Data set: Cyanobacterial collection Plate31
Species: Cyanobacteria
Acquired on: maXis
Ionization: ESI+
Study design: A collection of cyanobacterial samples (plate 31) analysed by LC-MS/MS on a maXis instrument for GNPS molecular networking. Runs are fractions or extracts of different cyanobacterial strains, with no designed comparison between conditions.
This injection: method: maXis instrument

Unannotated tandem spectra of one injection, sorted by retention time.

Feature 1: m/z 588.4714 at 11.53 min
296.226,"31"
306.202,"64"
318.197,"30"
324.251,"100"
334.195,"70"
335.201,"34"
516.308,"32"
570.383,"42"
586.355,"49"
586.388,"47"

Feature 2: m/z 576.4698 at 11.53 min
96.910,"26"
159.822,"26"
263.087,"35"
318.199,"100"
336.197,"37"
371.123,"26"
474.338,"84"
573.342,"41"
574.381,"44"
574.494,"29"

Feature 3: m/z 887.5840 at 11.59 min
494.509,"100"
495.511,"28"
496.523,"16"
591.190,"14"
592.191,"13"
609.201,"31"
610.194,"11"
837.469,"12"
849.483,"9"
885.488,"15"

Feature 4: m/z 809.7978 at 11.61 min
226.896,"22"
416.281,"100"
417.285,"52"
535.141,"24"
797.339,"27"
797.583,"35"
797.854,"30"
798.087,"23"
807.373,"42"
807.434,"22"

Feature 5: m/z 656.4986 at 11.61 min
182.034,"31"
263.104,"38"
318.161,"100"
319.164,"24"
329.126,"34"
336.174,"27"
362.173,"34"
374.136,"28"
459.195,"24"
460.204,"26"

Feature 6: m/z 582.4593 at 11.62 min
296.304,"22"
316.256,"18"
319.305,"15"
324.343,"22"
324.373,"14"
332.307,"100"
333.312,"15"
563.566,"15"
579.509,"15"
580.529,"19"

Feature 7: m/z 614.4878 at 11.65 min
317.273,"18"
318.309,"29"
336.318,"17"
416.403,"28"
512.510,"17"
540.533,"30"
546.568,"16"
547.569,"20"
611.605,"22"
612.589,"100"

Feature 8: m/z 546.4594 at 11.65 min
318.307,"100"
319.307,"23"
319.666,"9"
320.317,"9"
332.331,"10"
336.324,"8"
460.461,"8"
543.522,"8"
544.006,"7"
544.550,"13"

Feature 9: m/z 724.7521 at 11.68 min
336.238,"43"
430.268,"39"
683.819,"28"
685.403,"100"
686.403,"42"
709.907,"36"
710.952,"32"
711.520,"27"
721.535,"70"
722.437,"48"

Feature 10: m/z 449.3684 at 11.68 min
174.924,"40"
178.985,"74"
223.115,"38"
242.912,"68"
243.927,"48"
381.269,"39"
407.306,"100"
408.307,"60"
444.938,"50"
447.268,"44"

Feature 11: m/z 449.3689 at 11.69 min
136.113,"8"
184.900,"6"
214.256,"11"
271.835,"6"
372.390,"6"
407.335,"20"
408.340,"11"
417.789,"6"
425.355,"6"
449.370,"100"

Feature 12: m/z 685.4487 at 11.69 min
146.123,"7"
226.959,"10"
287.168,"8"
296.266,"10"
318.248,"15"
319.252,"6"
346.280,"7"
347.298,"6"
683.507,"8"
685.451,"100"

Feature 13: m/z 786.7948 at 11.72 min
476.351,"82"
749.925,"85"
750.174,"100"
750.411,"93"
771.942,"68"
772.169,"57"
772.443,"62"
783.195,"85"
783.453,"68"
783.687,"63"

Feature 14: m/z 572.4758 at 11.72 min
219.069,"13"
296.225,"15"
318.204,"100"
319.208,"45"
360.248,"31"
488.360,"21"
530.466,"18"
568.349,"13"
569.372,"32"
570.370,"22"

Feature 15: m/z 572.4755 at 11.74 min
221.121,"10"
296.226,"13"
318.204,"100"
319.209,"28"
320.214,"10"
360.250,"17"
366.221,"11"
530.467,"39"
531.455,"10"
569.372,"14"

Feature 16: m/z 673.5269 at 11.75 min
146.100,"31"
166.068,"33"
275.155,"30"
318.201,"54"
346.230,"59"
348.194,"29"
374.190,"53"
475.280,"36"
670.421,"55"
671.464,"100"

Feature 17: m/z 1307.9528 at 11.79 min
350.187,"3"
645.405,"100"
646.408,"41"
647.413,"11"

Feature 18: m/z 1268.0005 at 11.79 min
350.185,"5"
645.406,"100"
646.409,"34"
647.412,"12"

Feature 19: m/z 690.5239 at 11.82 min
346.276,"6"
366.225,"13"
367.223,"5"
394.264,"11"
395.267,"5"
686.451,"69"
687.453,"100"
688.456,"25"
688.527,"12"
690.523,"23"

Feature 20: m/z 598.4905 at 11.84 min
161.129,"28"
170.174,"28"
227.022,"37"
262.125,"28"
318.335,"100"
344.308,"34"
380.358,"29"
465.372,"24"
595.634,"35"
596.632,"66"

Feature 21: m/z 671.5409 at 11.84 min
277.275,"41"
318.336,"70"
346.371,"57"
348.349,"46"
358.375,"100"
363.434,"40"
401.394,"47"
544.390,"42"
623.682,"40"
668.745,"76"

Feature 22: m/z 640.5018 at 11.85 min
296.346,"36"
318.333,"58"
324.387,"40"
330.345,"21"
336.350,"39"
350.333,"100"
374.346,"38"
554.592,"23"
637.701,"17"
638.663,"33"

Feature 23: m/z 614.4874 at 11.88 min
106.052,"20"
169.120,"21"
234.220,"29"
266.756,"23"
318.339,"49"
332.355,"21"
339.344,"22"
512.560,"27"
611.646,"42"
612.655,"100"

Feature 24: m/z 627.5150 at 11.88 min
227.021,"39"
318.341,"59"
330.343,"63"
332.361,"100"
336.353,"76"
369.328,"52"
428.440,"44"
554.600,"71"
624.686,"58"
625.661,"50"

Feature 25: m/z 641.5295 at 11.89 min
168.113,"24"
263.247,"21"
317.343,"28"
318.342,"51"
336.357,"26"
350.342,"100"
367.343,"19"
374.349,"56"
554.574,"20"
572.563,"23"

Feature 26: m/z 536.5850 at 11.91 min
102.141,"35"
184.984,"27"
221.239,"26"
227.062,"28"
267.335,"26"
445.059,"31"
451.444,"26"
533.783,"48"
534.660,"100"
534.666,"72"

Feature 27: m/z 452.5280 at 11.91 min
171.115,"88"
177.175,"100"
181.081,"77"
217.022,"94"
250.029,"75"
278.293,"75"
304.156,"81"
362.964,"75"
429.685,"94"
450.499,"85"

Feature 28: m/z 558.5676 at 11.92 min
133.128,"42"
217.022,"49"
249.268,"37"
279.733,"37"
320.353,"40"
424.386,"41"
446.988,"41"
555.653,"55"
555.718,"73"
556.707,"100"

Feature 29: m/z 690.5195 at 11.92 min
318.385,"52"
319.388,"66"
366.396,"47"
394.434,"36"
489.594,"25"
686.756,"79"
687.757,"100"
687.834,"81"
688.772,"29"
688.842,"38"

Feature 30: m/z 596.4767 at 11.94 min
153.099,"27"
179.212,"42"
226.995,"39"
263.212,"27"
296.294,"40"
318.293,"45"
319.296,"27"
526.500,"27"
593.577,"42"
594.551,"100"

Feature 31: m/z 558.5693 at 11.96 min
203.184,"18"
226.934,"15"
244.945,"16"
318.200,"25"
332.215,"38"
346.230,"100"
365.218,"16"
474.336,"66"
555.373,"23"
556.402,"35"

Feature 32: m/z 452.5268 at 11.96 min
62.095,"62"
109.082,"67"
136.090,"62"
175.053,"71"
235.110,"67"
251.189,"100"
256.229,"73"
269.087,"62"
282.972,"68"
450.397,"60"

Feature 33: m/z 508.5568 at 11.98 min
152.057,"72"
182.060,"88"
254.261,"55"
256.230,"73"
256.270,"79"
265.327,"56"
335.215,"74"
371.128,"64"
439.095,"72"
506.523,"100"

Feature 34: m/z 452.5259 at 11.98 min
175.019,"46"
226.084,"39"
242.265,"51"
256.232,"38"
280.268,"42"
317.046,"43"
318.242,"42"
382.962,"45"
385.139,"100"
450.077,"40"

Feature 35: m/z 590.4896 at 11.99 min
182.061,"10"
277.115,"12"
318.206,"28"
334.199,"13"
336.211,"14"
570.446,"11"
587.409,"14"
587.459,"12"
588.393,"100"
588.472,"13"

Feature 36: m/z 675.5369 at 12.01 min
182.107,"72"
304.275,"39"
318.297,"44"
374.318,"41"
449.401,"43"
643.608,"41"
672.597,"78"
672.635,"67"
673.611,"100"
673.660,"71"

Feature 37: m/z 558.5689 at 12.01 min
92.076,"29"
174.848,"35"
188.129,"27"
218.951,"27"
282.327,"44"
346.324,"88"
474.468,"100"
529.313,"27"
555.501,"37"
555.541,"32"

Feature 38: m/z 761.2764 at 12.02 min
296.298,"56"
495.406,"41"
686.853,"44"
724.595,"62"
724.839,"100"
757.641,"48"
758.124,"56"
758.679,"88"
759.696,"60"
759.748,"82"

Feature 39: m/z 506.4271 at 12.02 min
137.100,"30"
182.108,"100"
221.186,"24"
284.332,"19"
292.236,"18"
308.301,"26"
335.297,"21"
336.302,"31"
367.289,"27"
504.523,"29"

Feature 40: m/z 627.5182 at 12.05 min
318.246,"72"
319.250,"19"
330.248,"19"
336.251,"18"
346.279,"16"
554.422,"16"
584.506,"17"
624.503,"46"
625.502,"43"
627.516,"100"

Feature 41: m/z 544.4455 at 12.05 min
235.139,"5"
263.169,"8"
314.228,"5"
318.246,"7"
336.250,"6"
348.257,"8"
350.263,"8"
350.301,"6"
526.428,"5"
544.442,"100"

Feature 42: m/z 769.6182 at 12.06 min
146.121,"27"
147.124,"21"
226.954,"82"
572.469,"25"
750.010,"52"
750.264,"54"
750.520,"22"
750.777,"35"
750.855,"26"
769.624,"100"

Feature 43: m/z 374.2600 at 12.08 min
81.988,"9"
107.086,"10"
117.072,"8"
122.100,"7"
126.043,"8"
152.044,"8"
161.103,"10"
244.888,"7"
371.207,"7"
374.259,"100"

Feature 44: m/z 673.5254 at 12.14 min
318.248,"34"
319.245,"11"
346.280,"31"
347.284,"13"
378.270,"9"
402.268,"12"
643.509,"10"
671.552,"8"
671.560,"8"
673.524,"100"

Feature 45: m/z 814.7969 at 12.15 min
710.500,"10"
775.540,"11"
797.600,"11"
797.800,"9"
798.314,"9"
812.060,"45"
812.316,"99"
812.570,"100"
812.813,"41"
813.065,"30"

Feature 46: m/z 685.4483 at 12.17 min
182.106,"72"
221.188,"83"
335.321,"65"
372.344,"48"
374.362,"49"
403.309,"57"
404.306,"67"
682.608,"57"
683.649,"100"
683.776,"91"

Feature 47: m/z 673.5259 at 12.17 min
318.290,"100"
319.291,"15"
346.324,"35"
347.329,"15"
348.309,"14"
350.287,"14"
358.324,"17"
374.287,"20"
378.325,"15"
671.668,"38"

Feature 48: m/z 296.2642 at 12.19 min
95.077,"67"
97.054,"41"
142.069,"63"
143.075,"37"
158.947,"84"
166.062,"38"
170.097,"100"
205.133,"64"
226.925,"61"
278.214,"45"

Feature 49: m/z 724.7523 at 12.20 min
409.186,"9"
526.353,"7"
685.358,"100"
686.364,"40"
687.354,"10"
712.589,"11"
713.401,"10"
721.783,"15"
722.199,"8"
722.399,"10"

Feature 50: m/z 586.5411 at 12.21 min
158.947,"10"
338.230,"13"
440.300,"24"
441.306,"18"
513.381,"100"
514.381,"45"
515.391,"20"
570.449,"14"
583.404,"17"
584.439,"9"

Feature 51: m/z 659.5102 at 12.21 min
263.129,"30"
318.202,"47"
320.209,"24"
334.198,"42"
335.205,"19"
351.196,"20"
360.234,"31"
364.204,"40"
388.203,"22"
657.477,"100"

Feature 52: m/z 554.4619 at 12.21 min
216.903,"44"
263.143,"38"
263.796,"41"
297.225,"41"
318.207,"100"
336.215,"44"
462.965,"35"
511.332,"35"
551.562,"56"
552.423,"73"

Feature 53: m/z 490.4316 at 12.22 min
235.162,"47"
242.260,"100"
270.282,"48"
284.918,"49"
318.207,"87"
320.212,"48"
385.271,"51"
395.272,"49"
419.099,"47"
442.916,"55"

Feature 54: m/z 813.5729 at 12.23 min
226.921,"17"
535.212,"24"
775.920,"20"
776.186,"20"
797.701,"26"
797.945,"26"
798.192,"19"
811.458,"24"
811.563,"27"
811.958,"100"

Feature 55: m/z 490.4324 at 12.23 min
226.954,"6"
286.975,"6"
296.260,"5"
313.745,"4"
318.245,"19"
319.251,"5"
346.291,"6"
380.400,"5"
437.080,"4"
490.432,"100"

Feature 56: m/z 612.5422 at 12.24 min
193.129,"5"
249.167,"5"
319.240,"6"
336.259,"7"
489.787,"5"
539.471,"5"
594.539,"13"
609.478,"20"
610.491,"18"
612.542,"100"

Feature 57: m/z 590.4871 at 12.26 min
233.158,"3"
306.244,"3"
334.240,"2"
571.542,"3"
572.477,"2"
586.537,"2"
587.547,"11"
588.464,"3"
588.546,"6"
590.488,"100"

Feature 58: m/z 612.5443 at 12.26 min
109.101,"2"
318.249,"3"
478.944,"2"
539.450,"2"
544.451,"2"
594.535,"8"
595.535,"2"
609.491,"7"
610.491,"4"
612.545,"100"

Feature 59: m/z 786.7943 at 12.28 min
182.109,"66"
226.985,"73"
296.304,"70"
336.303,"100"
750.630,"79"
750.860,"66"
751.133,"69"
772.397,"78"
775.640,"86"
783.728,"72"

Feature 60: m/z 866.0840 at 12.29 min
226.983,"55"
411.424,"48"
533.335,"37"
593.370,"63"
801.425,"46"
848.707,"87"
848.951,"100"
849.212,"74"
849.449,"31"
852.921,"31"
